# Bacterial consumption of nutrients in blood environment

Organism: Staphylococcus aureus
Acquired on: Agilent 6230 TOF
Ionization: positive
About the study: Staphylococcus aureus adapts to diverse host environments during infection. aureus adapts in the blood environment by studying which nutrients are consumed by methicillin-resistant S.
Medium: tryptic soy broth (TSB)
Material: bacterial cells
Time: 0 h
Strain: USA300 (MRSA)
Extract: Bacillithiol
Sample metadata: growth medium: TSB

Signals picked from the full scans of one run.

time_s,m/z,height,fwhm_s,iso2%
606,164.125,1.2e4,23,-
606,273.170,1.1e4,129,-
606,232.900,1.0e4,82,-
606,485.279,9.2e3,15,-
607,146.113,3.4e4,15,-
607,459.322,8.4e3,9,-
607,423.301,7.6e3,31,-
610,369.241,9.4e3,44,-
611,322.193,1.1e4,12,-
611,429.243,1.0e4,21,-
612,701.411,1.2e4,69,-
612,413.303,9.1e3,14,-
612,299.083,8.8e3,9,-
612,315.153,8.0e3,22,-
612,283.107,7.9e3,40,-
613,172.119,7.0e3,16,-
615,293.167,1.1e4,67,-
615,424.361,8.4e3,179,-
615,206.134,7.1e3,33,-
616,526.433,9.9e3,134,-
616,228.148,9.3e3,26,-
616,413.310,9.3e3,8,-
617,341.265,9.9e3,43,-
617,255.101,8.1e3,20,-
617,459.327,7.5e3,12,-
618,341.257,8.9e3,19,-
618,181.140,8.6e3,16,-
618,541.249,8.4e3,79,-
618,233.086,7.9e3,31,-
619,555.373,1.5e4,71,-
620,353.129,1.9e4,94,-
620,680.480,1.0e4,318,-
620,385.166,7.6e3,87,-
620,127.075,7.1e3,21,-
621,559.521,1.5e4,54,-
621,208.112,1.2e4,15,-
621,482.408,1.2e4,139,-
621,279.154,8.2e3,40,-
622,224.084,1.3e4,24,-
623,408.312,9.4e3,88,-
624,355.285,2.6e4,124,-
624,490.227,8.5e3,127,-
624,263.180,7.2e3,13,-
625,378.198,2.0e4,171,-
625,538.395,1.4e4,31,-
626,426.218,1.3e4,48,-
626,267.171,1.2e4,6,-
626,560.525,7.3e3,55,-
627,230.150,1.5e4,31,-
627,369.293,7.7e3,103,-
628,537.398,3.6e4,43,-
628,413.295,8.5e3,16,-
628,287.095,7.1e3,39,-
629,269.113,1.5e4,8,-
629,265.171,1.2e4,13,-
629,226.163,9.2e3,11,-
629,166.103,8.6e3,28,-
629,570.458,8.5e3,125,-
630,217.108,2.9e4,186,-
630,158.155,2.1e4,186,-
630,165.111,1.2e4,85,-
630,458.377,9.3e3,34,-
630,327.139,8.6e3,17,-
630,614.492,7.1e3,180,-
631,226.159,9.2e3,17,-
632,181.107,1.8e4,7,-
632,267.184,1.3e4,5,-
632,172.108,1.1e4,13,-
633,311.141,1.3e4,30,-
633,356.288,7.3e3,63,-
633,255.104,7.3e3,14,-
634,88.108,3.1e4,7,-
634,171.187,3.0e4,191,-
635,231.118,7.9e3,6,-
636,188.203,1.4e4,177,-
636,305.169,1.1e4,9,-
639,227.058,9.5e3,13,-
640,381.192,8.5e3,65,-
641,166.100,1.0e4,65,-
641,485.271,8.6e3,12,-
642,397.212,1.0e4,6,-
645,315.150,1.7e4,16,-
645,322.195,1.0e4,81,-
646,374.185,2.9e4,12,-
646,397.219,1.1e4,5,-
647,225.080,1.1e4,10,-
647,259.098,9.5e3,23,-
648,429.158,1.2e4,5,-
649,255.096,1.1e4,5,-
649,440.223,7.8e3,55,-
650,61.081,9.4e3,21,-
651,439.200,1.3e4,9,-
651,455.181,8.3e3,8,-
652,295.210,1.2e4,101,-
653,208.110,2.2e4,9,-
653,152.113,1.6e4,22,-
654,266.170,1.0e4,26,-
654,196.112,8.0e3,20,-
655,261.136,1.9e4,190,-
655,201.052,9.4e3,17,-
